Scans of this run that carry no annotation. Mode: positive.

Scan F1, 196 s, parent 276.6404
88.038 51
89.038 27
93.073 24
105.034 24
119.086 30
121.040 40
122.029 27
124.030 23
139.050 100
162.025 28
172.100 27
185.092 26
185.112 47
186.123 43
189.063 26
190.124 23
193.129 36
194.196 23
216.128 28
232.180 77
233.188 23
236.113 34
251.135 77
254.135 26
257.154 24
260.134 36
261.113 42
268.054 24

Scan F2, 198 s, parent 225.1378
85.032 28
86.988 46
87.018 25
97.021 27
105.001 100
106.997 23
110.063 25
121.099 25
122.989 19
130.144 28
144.106 39
162.111 48
163.104 22
168.148 21
175.069 32
179.070 27
181.047 22
183.893 21
197.129 28
199.075 22
199.094 25
201.001 24
202.133 29
203.130 23
206.144 26
217.132 25
219.017 20
225.138 26

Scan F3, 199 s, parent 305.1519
97.068 14
111.080 26
111.100 16
116.016 29
119.035 14
121.067 16
130.053 26
130.087 60
139.050 63
144.010 28
145.016 15
145.107 15
151.036 17
159.068 14
162.023 41
164.022 15
176.095 88
177.093 18
207.125 21
240.161 20
245.135 52
256.111 15
259.135 16
260.123 24
268.104 19
286.169 100
287.171 28
297.160 17

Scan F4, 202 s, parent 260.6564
76.014 6
76.038 29
85.028 19
85.051 5
86.991 5
116.017 17
116.068 5
121.101 6
138.032 6
144.010 27
144.106 9
147.081 5
157.107 9
161.901 5
162.022 100
163.026 9
164.020 9
181.158 10
182.165 5
209.141 24
211.152 10
227.128 10
239.088 5
243.128 5
243.159 5
244.152 10
252.138 13
258.171 9

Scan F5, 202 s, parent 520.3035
85.059 13
120.080 12
162.022 25
176.100 14
179.049 15
184.077 12
184.112 12
187.105 13
199.167 17
264.092 14
267.012 14
283.191 60
283.957 12
284.190 23
298.233 15
305.016 15
347.158 13
361.197 13
374.184 15
417.685 14
420.665 12
428.693 14
467.165 14
467.746 13
498.477 14
500.713 14
518.252 16
520.305 100

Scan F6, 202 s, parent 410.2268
100.109 20
132.103 20
162.023 20
168.083 19
173.022 21
179.050 21
184.072 23
189.019 23
212.059 21
233.027 19
240.069 21
245.128 21
280.117 26
281.118 19
283.126 27
287.134 24
297.141 23
298.128 45
305.203 21
316.169 22
325.142 35
353.162 30
358.187 21
367.179 26
390.188 25
392.844 28
394.203 26
410.224 100

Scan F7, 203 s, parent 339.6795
76.039 43
95.087 44
99.058 41
105.069 62
110.073 68
113.060 41
116.016 48
131.082 51
144.010 43
162.020 100
163.949 43
200.130 42
201.123 48
213.136 46
221.148 43
241.096 46
241.156 52
255.143 42
279.160 85
288.160 44
294.166 60
309.169 43
320.206 53
332.054 49
332.711 43
338.156 43
338.169 42
339.677 51

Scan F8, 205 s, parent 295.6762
85.028 28
97.100 11
99.081 25
100.082 12
111.082 11
116.016 16
119.087 12
130.051 12
144.009 17
144.102 26
145.057 18
153.128 12
161.121 10
162.022 100
162.110 12
163.108 10
164.117 13
181.117 11
191.172 11
207.159 15
208.159 11
223.115 11
244.163 23
245.149 13
253.888 15
254.123 10
277.111 11
288.176 11

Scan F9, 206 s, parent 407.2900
95.050 8
97.055 7
107.083 7
111.077 9
119.093 7
128.110 7
130.088 8
165.086 8
172.104 8
178.117 7
179.045 9
184.061 7
185.127 9
194.155 8
195.085 9
203.090 7
212.134 9
219.197 9
243.077 9
246.883 8
266.187 8
281.105 7
309.183 10
320.133 7
321.213 18
389.275 8
405.197 8
407.290 100

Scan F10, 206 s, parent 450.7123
91.053 14
95.066 13
99.044 17
104.108 46
109.025 12
119.089 12
120.058 16
139.051 16
159.073 12
161.134 12
162.026 13
175.122 13
176.056 12
184.073 100
187.127 12
190.108 12
219.120 13
297.690 16
320.201 12
359.177 13
399.161 14
407.154 17
419.715 14
428.219 13
439.142 12
439.301 12
440.721 12
450.714 64

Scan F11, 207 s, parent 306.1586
93.048 41
95.088 73
99.038 46
104.019 56
107.092 51
108.089 51
116.020 65
121.044 39
139.046 64
152.088 49
155.052 44
162.020 58
163.038 41
186.115 47
199.120 47
206.113 51
208.139 49
213.098 38
227.116 38
236.132 41
246.147 66
251.136 100
260.153 44
261.140 38
261.171 39
285.180 49
287.166 51
288.181 60

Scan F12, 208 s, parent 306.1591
76.040 65
88.021 37
99.030 33
109.104 33
115.042 30
116.017 100
117.024 35
121.038 29
139.052 40
140.054 35
144.012 54
146.060 35
162.021 92
163.027 43
169.098 41
174.089 39
182.091 32
199.126 49
200.104 32
207.117 41
207.137 37
208.133 36
226.165 31
236.064 32
245.133 36
246.140 34
294.796 44
298.153 32

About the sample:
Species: Homo sapiens
MS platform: maXis
Study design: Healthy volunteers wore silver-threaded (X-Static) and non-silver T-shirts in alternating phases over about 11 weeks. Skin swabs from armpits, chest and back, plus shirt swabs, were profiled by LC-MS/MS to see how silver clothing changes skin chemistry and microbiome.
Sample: method: reverse phase C18, positive ESI, Maxis Impact II; clinical group: healthy; time: Week 7; material: skin swab, armpit
Data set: Lululemon clothes study
MassIVE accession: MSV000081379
